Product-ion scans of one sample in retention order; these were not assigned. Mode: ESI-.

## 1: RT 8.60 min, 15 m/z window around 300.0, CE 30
119.0, 1414
147.0, 10000
148.0, 219
164.9, 223
175.0, 7061
176.0, 292
284.0, 565
297.2, 373

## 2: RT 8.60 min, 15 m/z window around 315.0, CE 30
57.0, 1001
59.0, 402
62.0, 1027
80.0, 452
87.0, 955
95.0, 247
97.0, 665
97.1, 265
99.0, 733
119.0, 927
123.0, 231
133.0, 419
147.0, 4709
151.0, 1142
151.0, 273
161.0, 457
175.0, 3347
178.9, 1040
183.0, 6514
184.0, 1036
189.0, 412
191.9, 369
197.0, 495
199.2, 284
209.0, 247
216.0, 298
220.9, 289
234.9, 457
236.9, 230
280.9, 274
311.0, 320
311.2, 10000
311.3, 238
311.3, 601
312.2, 2231
313.2, 674

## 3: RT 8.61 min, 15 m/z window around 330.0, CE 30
57.0, 643
59.0, 392
69.0, 4473
73.0, 294
87.0, 709
95.0, 265
97.0, 245
97.1, 287
99.0, 289
103.0, 219
131.0, 320
133.0, 281
147.0, 500
167.0, 2778
183.0, 5205
184.0, 798
185.0, 273
189.0, 215
197.0, 435
236.9, 290
264.9, 300
278.9, 243
296.9, 215
309.0, 264
311.3, 257
325.2, 10000
325.3, 231
326.2, 1915
327.2, 583
327.3, 2500
328.3, 669
329.3, 204

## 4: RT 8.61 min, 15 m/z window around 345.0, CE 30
57.0, 1372
59.0, 625
83.0, 426
87.0, 1307
95.0, 433
97.0, 449
97.1, 688
103.0, 1195
117.0, 793
119.0, 797
121.0, 478
131.0, 2130
133.0, 1873
147.0, 2419
159.0, 457
161.0, 793
164.9, 574
175.0, 1373
181.0, 719
183.0, 6919
184.0, 570
220.9, 1396
238.9, 680
248.9, 795
266.9, 1145
275.0, 425
310.9, 780
311.3, 390
324.9, 621
339.2, 10000
339.3, 1157
339.3, 691
340.2, 2100
341.2, 566
343.3, 1644
344.3, 399

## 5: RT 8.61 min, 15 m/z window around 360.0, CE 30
57.0, 1821
59.0, 824
87.0, 1487
97.0, 726
97.1, 817
119.0, 1470
131.0, 3542
133.0, 2426
136.9, 806
147.0, 10000
151.0, 602
159.0, 1765
161.0, 1752
164.9, 1156
175.0, 6265
181.0, 621
181.0, 1489
195.0, 958
204.9, 682
209.0, 3215
220.9, 1713
222.9, 742
234.9, 1931
248.9, 1247
253.0, 927
266.9, 1028
276.9, 1964
280.9, 903
288.9, 1231
296.9, 626
310.9, 786
311.0, 1401
324.9, 686
339.0, 2720
353.3, 5830
354.3, 2732

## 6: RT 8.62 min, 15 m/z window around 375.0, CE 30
57.0, 660
59.0, 323
71.0, 236
87.0, 720
97.0, 372
97.1, 451
99.0, 232
103.0, 544
113.1, 297
119.0, 1051
131.0, 542
147.0, 10000
151.0, 252
175.0, 8906
176.0, 297
196.9, 500
209.0, 307
210.1, 371
220.9, 549
236.9, 599
255.2, 552
264.9, 1014
266.9, 311
278.9, 286
294.9, 258
296.9, 258
304.9, 2074
310.9, 488
313.2, 572
324.9, 234
326.9, 579
340.9, 368
341.2, 374
354.9, 264
368.4, 431
369.2, 395

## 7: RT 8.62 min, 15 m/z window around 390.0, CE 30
57.0, 3931
59.0, 2615
83.0, 1805
87.0, 4893
97.1, 2773
103.0, 4043
113.1, 2352
117.0, 1857
119.0, 2137
131.0, 5723
133.0, 3164
136.9, 1880
143.1, 1489
147.0, 10000
149.0, 1870
159.0, 3049
161.0, 3933
164.9, 2343
175.0, 8960
232.9, 3545
234.9, 2191
236.9, 4121
248.9, 1465
250.9, 2018
264.9, 6841
264.9, 1577
278.9, 1477
280.9, 2448
283.3, 1758
294.9, 2146
325.2, 2280
326.9, 1722
340.9, 2329
341.3, 3955
369.2, 3735
385.2, 2064

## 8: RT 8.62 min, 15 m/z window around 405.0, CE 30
57.0, 972
59.0, 555
87.0, 896
97.0, 328
97.1, 500
99.0, 377
103.0, 2080
113.1, 509
117.0, 916
119.0, 1063
131.0, 5479
132.0, 629
133.0, 2568
136.9, 797
147.0, 10000
149.0, 1034
159.0, 2671
160.0, 512
161.0, 2229
164.9, 945
166.9, 411
175.0, 8838
220.9, 704
231.0, 409
232.9, 457
234.9, 585
238.9, 368
247.0, 840
248.9, 2040
250.9, 724
275.0, 1599
276.9, 1573
278.9, 776
288.9, 641
339.2, 387
378.9, 420

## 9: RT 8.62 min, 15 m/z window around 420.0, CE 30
57.0, 297
59.0, 232
83.0, 316
87.0, 450
103.0, 256
113.1, 223
119.0, 963
131.0, 1615
132.0, 269
133.0, 1440
136.9, 272
147.0, 9995
148.0, 299
151.0, 218
159.0, 872
161.0, 1098
164.9, 491
175.0, 10000
176.0, 409
178.9, 206
220.9, 594
234.9, 229
248.9, 776
276.9, 1877
288.9, 351
304.9, 938
406.9, 205
418.9, 208

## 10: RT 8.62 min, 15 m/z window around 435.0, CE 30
57.0, 404
87.0, 204
119.0, 803
147.0, 9556
148.0, 212
151.0, 215
161.0, 204
175.0, 10000
176.0, 350
178.9, 227
220.9, 240
264.9, 387
304.9, 2299
434.9, 208

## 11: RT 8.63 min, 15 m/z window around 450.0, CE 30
57.0, 4041
59.0, 2057
62.0, 1705
74.0, 2156
83.0, 3982
87.0, 4758
97.1, 4158
99.0, 1748
103.0, 2139
111.1, 1581
119.0, 1726
131.0, 3418
133.0, 1990
147.0, 9873
175.0, 10000
189.0, 1698
209.0, 2429
225.0, 1599
234.9, 5024
236.9, 2532
238.9, 1840
250.9, 2010
264.9, 5498
278.9, 2281
311.0, 2491
325.2, 1611
336.9, 1665
338.9, 2021
339.0, 2808
354.9, 1825
354.9, 3020
366.9, 3245
382.9, 2988
400.9, 1760
410.9, 1996
424.9, 2412

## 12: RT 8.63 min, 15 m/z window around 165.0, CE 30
69.0, 10000
87.0, 707
103.0, 4792
104.0, 681
105.0, 1153
115.0, 210
119.0, 751
131.0, 6191
132.0, 903
133.0, 1931
136.9, 324
147.0, 342

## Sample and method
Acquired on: Thermo Q Exactive Orbitrap
Study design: Affinity purification of His-tagged E. coli essential enzymes and transcription factors overexpressed in E. coli, followed by LC-MS of co-purified endogenous small molecule ligands. Each bait protein was pulled down from cells grown in terrific broth, with standard mixes run for compound identification.
Sample: run type: standard; method: negative ion mode, C18 reversed phase; material: small molecule standard mixes; pulldowngroup: standards; sample source: standards (STD)
Dataset: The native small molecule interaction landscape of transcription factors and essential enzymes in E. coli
